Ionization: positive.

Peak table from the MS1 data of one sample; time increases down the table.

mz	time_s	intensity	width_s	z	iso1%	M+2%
564.541	883	1.1e1	6	-	-	-
522.502	883	1.1e1	11	-	-	-
145.955	884	2.3e1	4	-	-	-
505.249	884	2.0e1	4	-	-	-
140.959	884	9.3e0	5	-	-	-
624.644	885	9.1e0	7	-	-	-
282.906	885	7.1e0	3	-	-	-
142.991	886	2.1e1	11	-	-	-
100.012	886	2.0e1	10	-	-	-
102.128	886	1.3e1	4	-	-	-
183.960	886	1.2e1	4	-	-	-
594.587	886	8.1e0	5	-	-	-
291.895	886	6.1e0	4	-	-	-
679.666	886	5.1e0	5	-	-	-
550.536	887	1.5e1	4	-	-	-
466.278	887	1.2e1	4	-	-	-
614.559	887	8.1e0	5	-	-	-
534.494	888	1.6e1	4	-	-	-
125.972	888	8.1e0	4	-	-	-
314.269	888	6.1e0	4	-	-	-
313.281	889	2.8e1	10	-	-	-
101.011	889	1.2e1	10	-	-	-
532.497	889	1.1e1	6	-	-	-
579.555	889	6.1e0	2	-	-	-
552.540	889	2.0e1	10	-	-	-
560.518	889	1.1e1	7	-	-	-
352.181	889	7.1e0	5	-	-	-
715.201	889	6.1e0	3	-	-	-
580.199	889	4.1e0	5	-	-	-
746.686	889	3.0e0	4	-	-	-
158.965	890	1.4e1	7	-	-	-
675.641	890	5.1e0	3	-	-	-
494.465	890	1.5e1	11	-	-	-
149.023	890	1.0e1	6	-	-	-
551.530	890	8.1e0	5	-	-	-
487.349	890	7.5e0	4	-	-	-
466.263	891	1.2e1	4	-	-	-
149.933	891	4.1e0	3	-	-	-
648.638	891	1.3e1	3	-	-	-
182.182	891	9.1e0	5	-	-	-
645.580	891	5.1e0	5	-	-	-
114.018	892	1.5e1	6	-	-	-
480.449	892	1.4e1	7	-	-	-
654.594	892	5.1e0	7	-	-	-
165.996	892	1.9e1	7	-	-	-
637.307	892	1.7e1	8	-	-	-
538.543	892	1.3e1	5	-	-	-
644.626	892	8.1e0	4	-	-	-
103.961	892	7.1e0	6	-	-	-
573.510	892	7.1e0	3	-	-	-
684.665	892	4.1e0	4	-	-	-
453.800	893	2.2e1	8	-	-	-
112.969	893	5.1e0	3	-	-	-
564.552	893	1.5e1	5	1	53	-
604.581	893	1.4e1	5	-	-	-
579.560	893	1.0e1	4	-	-	-
100.961	894	1.3e1	2	-	-	-
482.470	894	2.0e1	5	-	-	-
539.189	894	1.7e1	4	-	-	-
524.518	894	1.7e1	4	-	-	-
470.480	894	9.1e0	4	-	-	-
144.985	895	3.3e1	6	-	-	-
590.572	895	1.9e1	5	-	-	-
506.470	895	1.4e1	18	-	-	-
591.593	895	6.1e0	4	-	-	-
465.264	895	3.4e1	5	-	-	-
256.923	895	2.1e1	6	-	-	-
145.957	896	3.4e1	8	-	-	-
241.888	896	2.8e1	4	-	-	-
562.532	896	1.4e1	7	-	-	-
146.976	896	1.7e1	4	-	-	-
124.961	896	6.1e0	4	-	-	-
610.525	896	4.4e0	5	-	-	-
117.959	897	1.7e1	9	-	-	-
282.918	898	1.0e1	3	-	-	-
153.959	898	6.6e0	5	-	-	-
504.452	898	6.1e0	4	-	-	-
550.533	898	2.1e1	11	-	-	-
496.480	898	1.8e1	4	-	-	-
102.507	898	8.1e0	7	-	-	-
101.964	899	1.1e1	3	-	-	-
147.954	899	7.1e0	4	-	-	-
156.988	899	1.5e1	4	-	-	-
649.657	899	9.1e0	6	-	-	-
111.784	899	8.1e0	5	-	-	-
101.505	900	2.8e1	3	-	-	-
138.981	900	2.3e1	5	-	-	-
100.960	900	1.7e1	3	-	-	-
492.446	900	1.3e1	5	-	-	-
512.518	900	1.3e1	3	-	-	-
246.884	900	1.0e1	3	-	-	-
478.449	900	7.1e0	6	-	-	-
302.901	900	1.5e1	5	-	-	-
113.519	900	1.1e1	8	-	-	-
508.481	901	1.8e1	3	-	-	-
494.481	901	1.6e1	4	-	-	-
183.969	901	1.2e1	5	-	-	-
566.561	901	1.3e1	3	-	-	-
240.890	901	1.1e1	8	-	-	-
114.017	902	2.8e1	18	-	-	-
285.918	902	1.3e1	4	-	-	-
630.601	902	1.8e1	5	-	-	-
642.602	902	1.6e1	4	-	-	-
158.963	902	1.4e1	8	-	-	-
520.482	902	1.3e1	6	-	-	-
651.657	902	6.1e0	5	-	-	-
244.889	903	2.4e1	3	-	-	-
466.278	903	6.1e0	4	-	-	-
554.558	903	1.4e1	4	-	-	-
672.608	903	9.9e0	4	-	-	-
560.512	904	2.1e1	3	-	-	-
101.010	904	3.3e1	14	-	-	-
109.518	904	7.3e0	4	-	-	-
538.532	905	2.2e1	3	-	-	-
496.486	905	1.6e1	4	-	-	-
154.965	905	1.2e1	4	-	-	-
138.982	905	3.0e1	5	-	-	-
492.463	905	1.0e1	3	-	-	-
112.918	905	7.1e0	3	-	-	-
546.503	906	1.9e1	4	-	-	-
498.503	906	1.9e1	5	-	-	-
137.971	906	1.3e1	3	-	-	-
502.423	906	7.9e0	5	-	-	-
256.914	906	3.0e1	10	-	-	-
113.966	906	1.9e1	21	-	-	-
602.574	906	1.6e1	3	-	-	-
102.129	906	1.6e1	17	-	-	-
537.520	906	1.3e1	6	-	-	-
224.998	906	1.0e1	5	-	-	-
313.270	907	2.1e1	5	-	-	-
606.574	907	1.7e1	4	-	-	-
468.453	907	1.3e1	6	-	-	-
466.437	907	8.1e0	4	-	-	-
338.352	908	2.4e1	10	-	-	-
588.549	908	1.4e1	11	-	-	-
465.262	908	1.0e1	4	-	-	-
244.887	908	2.2e1	4	-	-	-
522.513	908	2.1e1	9	-	-	-
586.540	908	1.5e1	4	-	-	-
111.279	908	1.3e1	6	-	-	-
163.992	908	1.0e1	4	-	-	-
539.532	908	1.0e1	9	-	-	-
110.019	909	3.1e1	21	-	-	-
125.973	909	1.4e1	6	-	-	-
112.087	909	1.1e1	4	-	-	-
215.890	909	1.0e1	4	-	-	-
241.888	909	2.6e1	3	-	-	-
102.132	909	1.6e1	6	-	-	-
512.498	909	1.6e1	6	-	-	-
493.454	909	6.1e0	4	-	-	-
117.963	910	1.9e1	5	-	-	-
574.533	910	1.7e1	4	-	-	-
525.535	910	1.0e1	7	-	-	-
109.522	910	9.1e0	6	-	-	-
548.532	910	2.1e1	4	-	-	-
313.912	910	2.1e1	10	-	-	-
520.492	910	2.1e1	10	-	-	-
137.964	910	1.9e1	3	-	-	-
185.990	910	1.1e1	8	-	-	-
480.453	910	1.1e1	7	-	-	-
111.794	910	8.1e0	6	-	-	-
188.983	910	8.1e0	4	-	-	-
678.671	911	1.0e1	4	-	-	-
172.986	911	7.1e0	5	-	-	-
524.511	911	2.2e1	3	-	-	-
494.812	911	2.1e1	5	-	-	-
608.608	911	1.8e1	5	-	-	-
617.599	911	1.2e1	3	-	-	-
181.996	912	8.9e0	7	-	-	-
538.540	912	2.6e1	9	-	-	-
167.990	912	2.5e1	7	-	-	-
158.972	912	2.0e1	4	-	-	-
156.991	912	1.8e1	11	-	-	-
523.503	912	1.5e1	8	-	-	-
109.519	912	1.2e1	3	-	-	-
518.473	912	1.2e1	5	-	-	-
112.625	912	5.1e0	4	-	-	-
564.548	913	2.8e1	9	-	-	-
604.580	913	2.2e1	5	-	-	-
646.644	913	1.0e1	5	-	-	-
131.534	913	9.1e0	5	-	-	-
580.572	913	3.2e1	5	-	-	-
138.977	913	3.0e1	7	-	-	-
391.290	913	7.1e0	5	-	-	-
534.503	914	2.0e1	10	-	-	-
103.958	914	1.6e1	7	-	-	-
541.206	914	1.1e1	5	-	-	-
354.933	914	1.1e1	5	-	-	-
539.543	914	1.4e1	4	-	-	-
112.115	914	9.1e0	5	-	-	-
618.602	915	2.1e1	9	-	-	-
117.961	915	2.0e1	6	-	-	-
102.128	915	1.8e1	2	-	-	-
167.986	915	1.3e1	4	-	-	-
451.794	915	1.1e1	6	-	-	-
714.694	915	9.1e0	2	-	-	-
456.462	915	8.1e0	4	-	-	-
101.012	915	3.1e1	4	-	-	-
338.343	915	2.9e1	5	-	-	-
137.969	915	2.1e1	6	-	-	-
574.541	915	1.6e1	6	-	-	-
113.519	915	1.6e1	6	-	-	-
700.660	915	7.1e0	6	-	-	-
566.560	916	2.1e1	5	-	-	-
578.571	916	2.1e1	4	-	-	-
690.676	916	1.2e1	5	-	-	-
286.908	916	2.7e1	10	-	-	-
630.601	916	1.6e1	7	-	-	-
560.528	916	1.5e1	2	-	-	-
458.463	916	5.1e0	5	-	-	-
138.982	917	3.0e1	4	-	-	-
241.890	917	2.4e1	5	-	-	-
612.666	917	1.1e1	5	-	-	-
114.014	917	2.8e1	4	-	-	-
634.618	917	2.4e1	6	-	-	-
553.564	917	1.7e1	5	-	-	-
111.126	917	9.1e0	3	-	-	-
552.552	918	2.7e1	7	-	-	-
646.632	918	2.2e1	7	-	-	-
224.994	918	1.5e1	8	-	-	-
569.571	918	9.1e0	5	-	-	-
450.374	918	5.1e0	4	-	-	-
494.804	918	3.4e1	4	-	-	-
559.141	918	3.2e1	4	-	-	-
536.514	918	2.8e1	8	-	-	-
660.635	918	1.4e1	6	-	-	-
101.009	919	2.9e1	19	-	-	-
554.566	919	2.6e1	4	-	-	-
608.612	919	2.3e1	9	-	-	-
580.592	919	2.2e1	3	-	-	-
620.609	919	2.2e1	6	-	-	-
600.539	919	1.7e1	6	-	-	-
146.984	919	2.6e1	3	-	-	-
100.957	919	2.0e1	10	-	-	-
650.648	919	2.0e1	5	-	-	-
496.497	919	1.4e1	5	-	-	-
207.023	919	1.3e1	5	-	-	-
169.989	919	6.4e0	4	-	-	-
584.493	919	5.1e0	6	-	-	-
566.549	920	2.4e1	4	-	-	-
111.278	920	1.1e1	5	-	-	-
341.904	920	1.1e1	5	-	-	-
185.987	920	1.1e1	10	-	-	-
112.777	920	5.1e0	5	-	-	-
572.507	921	1.8e1	8	-	-	-
715.185	921	1.4e1	3	-	-	-
509.493	921	7.1e0	6	-	-	-
587.544	921	6.1e0	3	-	-	-
538.530	921	3.0e1	14	-	-	-
125.972	921	1.4e1	6	-	-	-
147.943	921	1.1e1	3	-	-	-
128.957	921	8.1e0	5	-	-	-
505.442	921	5.1e0	5	-	-	-
165.990	922	3.2e1	6	-	-	-
101.013	922	2.8e1	4	-	-	-
632.605	922	1.9e1	4	-	-	-
244.884	922	1.7e1	5	-	-	-
102.508	922	1.5e1	9	-	-	-
642.594	922	1.3e1	4	-	-	-
391.272	922	9.9e0	5	-	-	-
339.352	922	9.1e0	5	-	-	-
178.996	922	8.1e0	4	-	-	-
172.991	922	7.1e0	3	-	-	-
510.496	922	2.6e1	7	-	-	-
634.639	922	2.6e1	6	-	-	-
453.791	922	2.6e1	8	-	-	-
606.597	922	2.3e1	4	-	-	-
512.520	922	2.2e1	11	1	32	-
313.902	922	1.8e1	5	-	-	-
630.589	922	1.6e1	5	-	-	-
285.915	922	1.1e1	3	-	-	-
576.552	923	3.3e1	3	-	-	-
581.574	923	1.6e1	5	-	-	-
644.623	923	1.4e1	5	-	-	-
693.636	923	1.1e1	4	-	-	-
696.638	923	7.1e0	5	-	-	-
138.978	923	2.6e1	6	-	-	-
636.633	923	2.2e1	6	-	-	-
588.553	923	2.1e1	10	-	-	-
649.632	923	1.2e1	3	-	-	-
158.963	924	1.4e1	3	-	-	-
707.701	924	6.1e0	5	-	-	-
550.540	924	3.5e1	5	-	-	-
540.567	924	2.4e1	4	-	-	-
500.530	924	1.3e1	5	-	-	-
590.554	925	2.7e1	6	-	-	-
672.615	925	1.3e1	4	-	-	-
592.577	925	2.6e1	6	-	-	-
114.015	925	2.0e1	5	-	-	-
795.586	925	9.1e0	4	-	-	-
109.513	925	6.1e0	5	-	-	-
146.983	926	3.1e1	7	-	-	-
494.813	926	2.1e1	11	-	-	-
691.672	926	1.3e1	5	-	-	-
654.602	926	1.0e1	4	-	-	-
522.503	926	3.1e1	9	-	-	-
608.600	926	2.4e1	4	-	-	-
553.560	926	1.7e1	4	-	-	-
113.964	926	1.3e1	10	-	-	-
558.497	926	1.0e1	4	-	-	-
566.574	927	3.2e1	8	-	-	-
620.614	927	2.8e1	3	-	-	-
582.586	927	1.8e1	6	-	-	-
535.500	927	1.2e1	5	-	-	-
653.691	927	9.1e0	6	-	-	-
604.567	927	2.4e1	6	-	-	-
574.532	927	2.0e1	5	-	-	-
113.515	927	1.4e1	12	-	-	-
504.458	927	1.0e1	11	-	-	-
114.016	928	2.2e1	14	-	-	-
286.914	928	2.1e1	5	-	-	-
302.898	928	1.9e1	4	-	-	-
635.619	928	1.3e1	4	-	-	-
680.600	928	6.1e0	5	-	-	-
167.987	928	1.4e1	5	-	-	-
663.653	928	9.1e0	5	-	-	-
590.568	929	2.8e1	6	-	-	-
632.616	929	2.4e1	10	-	-	-
588.544	929	2.2e1	4	-	-	-
650.659	929	1.9e1	3	-	-	-
256.916	929	1.8e1	5	-	-	-
542.560	929	1.1e1	4	-	-	-
102.074	929	6.1e0	2	-	-	-
636.651	929	2.6e1	8	-	-	-
138.978	929	2.4e1	5	-	-	-
207.020	929	1.2e1	3	-	-	-
512.521	930	2.4e1	5	-	-	-
124.965	930	1.5e1	5	-	-	-
470.477	930	1.1e1	3	-	-	-
454.441	930	5.1e0	5	-	-	-
536.517	930	3.3e1	5	-	-	-
576.557	930	3.0e1	11	-	-	-
526.524	930	2.6e1	8	-	-	-
574.541	930	2.2e1	4	-	-	-
103.958	930	1.8e1	6	-	-	-
498.508	930	1.7e1	3	-	-	-
627.568	930	1.1e1	3	-	-	-
124.089	930	6.1e0	4	-	-	-
549.523	931	2.6e1	11	-	-	-
568.587	931	2.3e1	4	-	-	-
244.894	931	2.3e1	6	-	-	-
593.582	931	1.8e1	6	-	-	-
165.991	932	3.2e1	11	-	-	-
551.529	932	2.4e1	4	-	-	-
690.687	932	1.7e1	7	-	-	-
494.475	932	1.5e1	5	-	-	-
672.639	932	1.4e1	5	-	-	-
453.788	932	2.5e1	9	-	-	-
662.650	933	2.3e1	6	-	-	-
273.174	933	1.6e1	4	-	-	-
590.562	933	3.3e1	3	1	39	-
146.986	933	2.8e1	3	-	-	-
606.597	933	2.8e1	14	1	47	-
482.473	933	1.8e1	8	-	-	-
109.520	933	9.1e0	8	-	-	-
572.543	933	7.5e0	2	-	-	-
302.890	933	7.5e0	4	-	-	-
658.633	934	1.9e1	8	-	-	-
555.576	934	1.8e1	4	-	-	-
637.324	934	1.3e1	3	-	-	-
597.623	934	1.2e1	8	-	-	-
495.462	934	1.1e1	5	-	-	-
300.893	934	9.1e0	7	-	-	-
215.888	934	6.1e0	6	-	-	-
138.984	935	2.3e1	5	-	-	-
595.593	935	1.5e1	3	-	-	-
117.962	935	1.1e1	5	-	-	-
451.778	935	1.1e1	8	-	-	-
340.363	935	8.1e0	4	-	-	-
594.601	935	3.2e1	17	-	-	-
604.572	935	2.8e1	7	-	-	-
244.889	935	1.8e1	6	-	-	-
114.019	935	1.5e1	4	-	-	-
615.571	935	1.4e1	3	-	-	-
112.085	935	1.3e1	6	-	-	-
157.088	935	1.1e1	8	-	-	-
720.749	935	7.1e0	5	-	-	-
608.603	936	3.2e1	8	-	-	-
546.502	936	1.6e1	4	-	-	-
619.591	936	1.5e1	6	-	-	-
596.606	936	2.6e1	5	-	-	-
548.523	936	2.1e1	5	-	-	-
637.295	936	8.1e0	5	-	-	-
634.625	937	2.6e1	16	-	-	-
102.128	937	1.6e1	13	-	-	-
627.685	937	4.1e0	4	-	-	-
650.654	937	2.8e1	6	-	-	-
678.685	937	2.0e1	4	-	-	-
256.913	937	1.1e1	5	-	-	-
684.653	937	1.0e1	5	-	-	-
636.643	938	2.3e1	11	-	-	-
623.649	938	1.5e1	5	-	-	-
496.484	938	1.5e1	2	-	-	-
511.498	938	1.0e1	3	-	-	-
508.491	938	2.4e1	10	-	-	-
581.571	938	1.8e1	4	-	-	-
631.576	938	1.0e1	5	-	-	-
671.640	938	1.0e1	4	-	-	-
582.585	939	2.5e1	5	-	-	-
429.408	939	1.1e1	3	-	-	-
